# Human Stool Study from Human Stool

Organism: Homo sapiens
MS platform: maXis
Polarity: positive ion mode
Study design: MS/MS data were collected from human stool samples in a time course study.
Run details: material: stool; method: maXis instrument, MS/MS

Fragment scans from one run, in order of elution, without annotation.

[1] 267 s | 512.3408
50-100% at m/z 215.139.
15-50% at m/z 136.076, 157.132, 159.120, 177.059, 185.127, 202.127, 216.143, 229.153, 245.068, 245.124, 300.134, 329.234.
4-15% at m/z 169.140, 192.095, 199.183, 211.797, 227.167, 285.197, 325.159, 398.256, 437.254.

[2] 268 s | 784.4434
50-100% at m/z 459.206.
15-50% at m/z 185.165, 213.087, 213.157, 342.128, 460.212, 784.434.
4-15% at m/z 185.092, 211.144, 214.161, 229.119, 245.081, 313.148, 326.166, 326.244, 343.131, 344.142, 360.143, 441.205, 455.211, 572.291, 667.374.

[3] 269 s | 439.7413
50-100% at m/z 120.083, 129.103, 159.091.
15-50% at m/z 102.057, 130.065, 132.080, 136.075, 144.082, 148.062, 168.116, 197.163, 219.147, 229.155, 240.155, 271.212, 276.168, 281.191, 313.690, 317.110, 327.201, 413.234, 414.273.

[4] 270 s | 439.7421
50-100% at m/z 120.082, 129.104, 159.092.
15-50% at m/z 102.062, 111.092, 123.092, 130.050, 130.065, 136.076, 137.032, 140.069, 144.082, 148.061, 169.131, 177.120, 186.122, 229.156, 264.161, 276.168, 283.144, 339.125, 376.234.

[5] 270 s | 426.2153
50-100% at m/z 426.213.
15-50% at m/z 99.045, 136.076, 157.132, 327.158, 347.163, 355.232, 423.701.
4-15% at m/z 130.077, 133.085, 189.963, 195.068, 203.114, 225.121, 242.199, 329.195, 337.160, 338.218, 381.207, 391.187, 392.189, 393.206.

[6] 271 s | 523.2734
50-100% at m/z 523.272.
15-50% at m/z 120.080, 173.132, 207.112, 242.149, 321.126, 349.183, 446.121, 520.276, 520.757.
4-15% at m/z 121.072, 135.014, 180.106, 193.061, 209.098, 262.125, 265.149, 277.092, 336.203, 369.137, 426.222, 451.224.

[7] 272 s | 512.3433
50-100% at m/z 215.139, 229.156.
15-50% at m/z 129.139, 133.085, 143.118, 157.135, 171.112, 172.112, 173.072, 180.102, 185.130, 187.107, 258.146, 261.136, 283.111, 287.133, 347.089, 360.972, 369.442, 395.155, 422.682, 437.237.

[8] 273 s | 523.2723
50-100% at m/z 523.272.
15-50% at m/z 90.975, 120.078, 136.074, 159.094, 199.175, 201.123, 229.157, 262.041, 412.919, 475.699, 520.257, 520.762, 521.264, 521.766.
4-15% at m/z 104.052, 129.134, 158.905, 198.027, 218.094, 355.284, 375.114.

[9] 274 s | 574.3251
50-100% at m/z 247.108.
15-50% at m/z 104.050, 120.083, 187.143, 215.138, 216.135, 229.156, 233.072, 249.101, 260.162, 263.144, 313.158, 337.082, 471.434, 545.286, 553.785.
4-15% at m/z 158.151, 173.064, 182.128, 227.180, 418.394, 520.054.

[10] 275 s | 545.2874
50-100% at m/z 545.284.
15-50% at m/z 173.081, 229.154, 542.787.
4-15% at m/z 133.091, 136.074, 157.132, 173.128, 175.057, 177.112, 215.139, 254.157, 334.707, 354.857, 361.195, 375.200, 384.176, 424.139, 459.449, 494.158, 520.774, 542.271.

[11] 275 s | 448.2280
50-100% at m/z 448.223.
15-50% at m/z 68.023, 120.081, 124.033, 136.075, 152.092, 159.091, 163.059, 172.017, 194.028, 201.118, 231.018, 235.116, 242.158, 243.038, 261.116, 272.121, 313.202, 391.164, 391.204, 393.210, 445.723.

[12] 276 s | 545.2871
50-100% at m/z 545.283.
15-50% at m/z 120.080, 129.055, 191.118, 199.176, 201.120, 229.155, 256.095, 542.274, 542.776.
4-15% at m/z 134.092, 205.096, 215.140, 227.078, 230.116, 251.089, 285.180, 315.170, 349.182, 393.206, 401.189, 423.212.

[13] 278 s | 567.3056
50-100% at m/z 567.298.
15-50% at m/z 133.088, 564.289, 564.792.
4-15% at m/z 120.084, 127.143, 139.079, 151.005, 177.113, 178.114, 189.041, 195.121, 197.130, 202.059, 229.149, 259.044, 307.079, 383.181, 405.105, 563.751, 565.302, 565.792.

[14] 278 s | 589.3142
50-100% at m/z 589.309.
15-50% at m/z 159.091, 185.094, 201.131, 215.138, 229.151, 230.153, 262.121, 271.096, 305.163, 393.219, 437.239, 481.254, 564.794, 573.314, 586.295, 586.810.
4-15% at m/z 227.179, 265.156, 402.979, 435.243, 587.308.

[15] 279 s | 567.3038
50-100% at m/z 567.301.
15-50% at m/z 111.043, 564.791.
4-15% at m/z 95.051, 133.086, 217.109, 247.111, 277.092, 305.157, 349.182, 393.217, 417.204, 419.221, 481.256, 482.256, 498.724, 503.254, 542.288, 564.293, 564.355, 565.294, 565.791.

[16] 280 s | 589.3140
50-100% at m/z 589.313.
15-50% at m/z 110.075, 120.079, 133.087, 199.180, 229.117, 229.149, 349.193, 359.248, 586.821, 587.296.
4-15% at m/z 159.092, 201.126, 217.103, 243.126, 249.112, 302.152, 338.160, 357.225, 400.326, 427.196, 586.317.

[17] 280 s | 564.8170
50-100% at m/z 133.085, 261.138, 305.145.
15-50% at m/z 120.080, 136.076, 137.056, 155.074, 157.089, 199.102, 226.108, 233.072, 302.999, 391.062, 393.202, 432.228, 433.199, 437.249, 446.197, 459.222, 467.268, 479.270, 542.282.

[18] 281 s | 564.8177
50-100% at m/z 133.083, 159.087, 177.111, 229.153, 243.171, 261.157, 262.155, 305.151, 349.178, 393.216, 437.222, 481.257, 525.275.
15-50% at m/z 152.057, 287.146, 334.089, 391.038, 477.226, 480.973, 484.209, 522.246, 542.781.

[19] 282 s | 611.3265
50-100% at m/z 611.327.
15-50% at m/z 261.126, 349.189, 608.313.
4-15% at m/z 129.105, 144.155, 166.094, 177.054, 183.082, 201.125, 215.142, 274.144, 376.105, 387.043, 393.210, 394.209, 419.750, 452.708, 456.174, 564.292, 608.814, 609.321.

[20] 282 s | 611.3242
50-100% at m/z 611.324.
15-50% at m/z 249.121, 608.315, 608.818.
4-15% at m/z 172.111, 212.113, 217.097, 227.107, 243.115, 253.128, 302.145, 305.159, 310.750, 341.142, 347.180, 359.128, 438.130, 438.234, 442.669, 489.243, 545.290, 576.714.

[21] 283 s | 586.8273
50-100% at m/z 133.084, 199.179, 229.155.
15-50% at m/z 137.061, 173.076, 177.111, 187.107, 199.102, 213.161, 215.137, 227.176, 230.160, 243.124, 287.146, 292.123, 321.106, 429.152, 471.206, 485.080, 517.280, 533.269, 564.295.

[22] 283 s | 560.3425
50-100% at m/z 187.107.
15-50% at m/z 120.083, 129.071, 136.076, 159.093, 187.145, 188.117, 215.140, 217.130, 229.155, 230.163, 231.166, 233.163, 234.166, 245.069, 261.159, 300.190, 355.187, 380.129, 557.299.
4-15% at m/z 230.831, 360.102.

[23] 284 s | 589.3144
50-100% at m/z 589.310.
15-50% at m/z 586.306, 586.798.
4-15% at m/z 129.104, 133.087, 137.059, 229.154, 239.148, 244.129, 261.154, 301.143, 305.156, 321.116, 349.184, 349.223, 375.207, 379.978, 409.192, 437.237, 481.263, 587.306, 587.805.

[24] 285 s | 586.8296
50-100% at m/z 133.086, 217.103, 229.158, 243.129, 263.137, 393.203.
15-50% at m/z 89.060, 136.075, 137.058, 166.085, 199.181, 205.089, 215.138, 238.115, 261.136, 296.129, 331.171, 349.186, 420.190, 437.237, 477.225, 564.781.

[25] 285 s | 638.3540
50-100% at m/z 215.139, 233.165.
15-50% at m/z 136.075, 184.197, 219.137, 229.159, 233.129, 233.196, 251.084, 261.095, 261.157, 279.121, 295.184, 373.266, 378.197, 501.605, 517.203, 610.312.
4-15% at m/z 124.056, 256.937, 370.039, 389.181.

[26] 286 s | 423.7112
50-100% at m/z 110.071, 120.081.
15-50% at m/z 103.056, 156.077, 166.087, 217.134, 218.129, 233.163, 235.121, 236.065, 237.072, 253.094, 305.169, 306.121, 324.132, 331.219, 364.170.
4-15% at m/z 192.077, 236.128, 245.126, 262.127, 337.195.

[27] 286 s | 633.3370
50-100% at m/z 633.340.
15-50% at m/z 133.087, 305.148, 525.286, 630.322, 630.834, 631.331.
4-15% at m/z 76.076, 110.103, 159.095, 171.109, 177.110, 215.140, 243.132, 261.125, 349.184, 393.205, 439.238, 456.964, 481.253, 569.302, 608.807.

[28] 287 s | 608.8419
50-100% at m/z 111.047, 133.086, 177.113, 305.155.
15-50% at m/z 155.067, 229.155, 243.120, 251.079, 306.161, 349.183, 366.225, 373.170, 393.270, 437.231, 438.242, 481.258, 503.251, 512.256, 521.277, 531.269, 555.292, 586.312.

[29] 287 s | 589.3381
50-100% at m/z 133.087.
15-50% at m/z 111.047, 137.062, 141.100, 151.094, 155.073, 159.089, 243.127, 287.149, 331.173, 437.246, 586.803.
4-15% at m/z 131.067, 185.165, 201.123, 229.153, 233.164, 239.148, 261.130, 263.140, 375.198, 393.216.

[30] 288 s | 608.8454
50-100% at m/z 133.086, 261.132, 305.155, 343.163, 437.238.
15-50% at m/z 111.046, 155.076, 175.096, 181.089, 199.093, 205.088, 250.117, 279.142, 327.192, 349.176, 393.206, 393.265, 419.229, 481.258, 486.267, 503.257, 525.284.
